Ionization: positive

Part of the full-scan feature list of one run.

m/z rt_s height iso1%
220.999 36 2.1e5 7
119.035 36 1.6e5 -
137.317 36 1.6e5 -
357.039 36 5.3e4 20
110.035 36 5.3e4 -
374.026 36 4.0e4 15
282.119 40 4.7e4 12
153.041 41 1.2e6 4
136.015 41 6.0e4 -
236.995 41 5.5e4 -
348.072 42 1.9e5 9
130.050 42 6.4e4 -
248.149 45 3.9e4 -
202.180 46 7.5e4 10
261.057 50 3.8e4 -
152.058 51 1.1e5 -
329.028 51 8.4e4 -
267.059 51 2.1e5 8
182.081 52 3.6e5 7
136.076 52 6.0e5 -
165.054 52 3.9e5 8
123.044 52 2.3e5 6
119.048 52 2.1e5 7
147.044 52 1.6e5 7
91.054 52 6.1e4 7
95.049 52 5.6e4 6
266.033 53 4.3e4 -
132.102 56 3.6e4 8
132.102 61 1.1e5 6
216.056 61 8.1e4 7
86.096 61 5.6e4 6
432.237 61 3.5e4 16
214.919 61 1.1e6 4
84.959 61 1.1e6 -
298.045 61 1.2e5 -
241.980 61 3.8e4 -
268.103 77 4.0e4 11
307.045 89 1.0e5 -
152.057 90 1.1e5 6
291.070 90 3.0e5 9
559.150 90 8.0e4 20
137.047 90 4.2e5 5
214.919 91 1.0e6 -
84.960 91 9.7e5 1
344.879 91 1.8e5 -
238.886 91 1.1e5 -
232.929 91 9.9e4 -
599.088 91 6.5e4 -
214.090 92 6.6e4 -
173.078 101 4.9e4 6
143.997 103 1.2e5 -
137.045 107 5.4e4 -
188.066 107 1.0e5 7
275.073 107 4.4e4 10
125.987 109 1.4e5 -
192.066 110 6.4e4 10
146.060 110 3.5e4 -
152.056 113 4.1e4 -
120.083 114 3.1e6 12
103.055 114 7.6e5 6
166.086 114 6.2e5 8
250.038 114 6.9e4 -
120.336 114 6.6e4 -
369.111 114 6.5e4 17
91.054 114 3.6e4 7
95.050 115 8.8e4 6
118.065 115 8.3e4 -
149.060 115 4.3e4 10
102.046 115 3.9e4 -
320.096 116 4.5e5 8
617.203 116 8.9e4 22
336.072 116 6.9e4 11
367.148 116 5.3e4 15
488.235 118 7.3e4 17
214.919 121 1.0e6 4
84.960 121 9.4e5 -
186.924 121 2.0e5 -
172.073 126 5.6e5 5
128.046 126 1.2e5 -
217.104 127 4.5e5 -
220.117 127 5.0e4 -
230.141 127 7.9e4 13
384.116 128 5.4e4 13
232.154 133 5.5e4 -
417.244 134 7.9e4 15
302.195 134 3.7e4 16
485.355 140 6.1e4 22
188.071 140 2.1e6 10
146.060 140 3.5e5 7
144.081 140 1.8e5 9
118.065 140 1.8e5 7
205.097 140 8.1e4 12
170.060 140 6.7e4 10
159.092 140 4.6e4 -
143.073 140 4.3e4 -
188.318 140 4.3e4 -
117.057 140 4.2e4 -
132.081 140 3.6e4 9
115.054 140 3.5e4 13
622.328 141 3.9e4 6
143.996 143 6.3e4 -
261.143 145 7.7e4 -
284.185 146 1.2e5 14
295.573 149 7.0e4 22
590.142 149 6.8e4 17
520.243 150 4.6e4 78
269.126 151 7.1e4 -
214.919 151 1.1e6 4
84.960 151 9.4e5 -
344.879 151 2.0e5 -
298.044 151 6.9e4 12
407.219 152 9.3e4 -
510.585 152 7.1e4 79
268.154 153 6.2e4 -
349.184 154 6.5e4 11
660.775 156 2.4e5 1
770.738 156 2.2e5 -
660.922 156 2.1e5 -
770.568 156 1.7e5 110
660.632 156 1.6e5 4
661.059 156 1.4e5 -
771.067 156 1.3e5 -
578.302 156 9.5e4 -
578.430 156 9.2e4 -
661.204 156 7.9e4 -
660.491 156 6.8e4 26
578.557 156 6.4e4 -
770.398 156 6.2e4 54
679.213 156 5.2e4 -
924.881 156 5.2e4 -
924.474 156 4.3e4 24
678.928 156 4.3e4 9
661.345 156 4.2e4 -
679.355 156 4.1e4 -
792.075 156 4.0e4 -
660.917 156 1.9e5 -
709.937 156 6.8e4 -
710.078 156 6.8e4 -
578.184 156 6.7e4 -
679.067 156 5.8e4 -
670.922 156 5.7e4 -
924.683 156 5.7e4 9
710.220 156 5.1e4 -
782.575 156 4.8e4 -
828.090 156 4.8e4 5
671.070 156 4.7e4 -
709.794 156 4.6e4 9
670.784 156 4.1e4 16
652.804 157 5.0e4 64
316.212 157 3.1e5 12
350.118 160 6.0e5 13
393.208 160 4.8e4 14
777.888 162 1.6e5 7
777.638 162 9.4e4 148
778.390 162 7.0e4 -
758.973 162 1.4e5 4
758.776 162 1.2e5 12
759.170 162 1.1e5 -
759.373 162 6.2e4 -
948.463 162 6.1e4 11
948.213 162 5.0e4 96
758.573 162 4.5e4 64
432.279 165 4.9e4 16
437.235 165 4.8e4 15
476.305 170 4.3e4 19
235.181 171 3.5e5 12
565.605 172 3.4e5 89
407.137 172 5.9e4 17
433.942 172 4.2e4 48
434.194 172 3.8e4 -
520.803 173 1.3e5 48
393.200 173 4.9e4 40
393.452 173 4.4e4 -
529.398 178 8.5e5 27
265.203 178 3.1e5 29
265.703 178 9.0e4 18
382.142 178 5.0e4 16
529.633 178 3.9e4 10
441.181 179 4.0e5 15
377.183 179 7.7e4 15
463.164 179 6.2e4 18
214.919 181 1.0e6 3
84.959 181 9.1e5 -
232.930 181 1.0e5 -
268.190 185 2.7e5 11
726.343 187 5.4e4 72
182.191 190 1.1e5 11
430.242 193 3.9e4 20
423.171 194 6.3e4 16
425.192 204 4.7e6 -
427.187 204 3.2e6 21
426.190 204 2.0e6 -
425.396 204 5.5e5 20
871.345 204 5.0e5 32
425.559 204 2.0e5 46
425.666 204 1.4e5 -
426.672 204 1.0e5 -
411.192 204 8.0e4 17
426.790 204 5.1e4 -
427.666 204 4.5e4 -
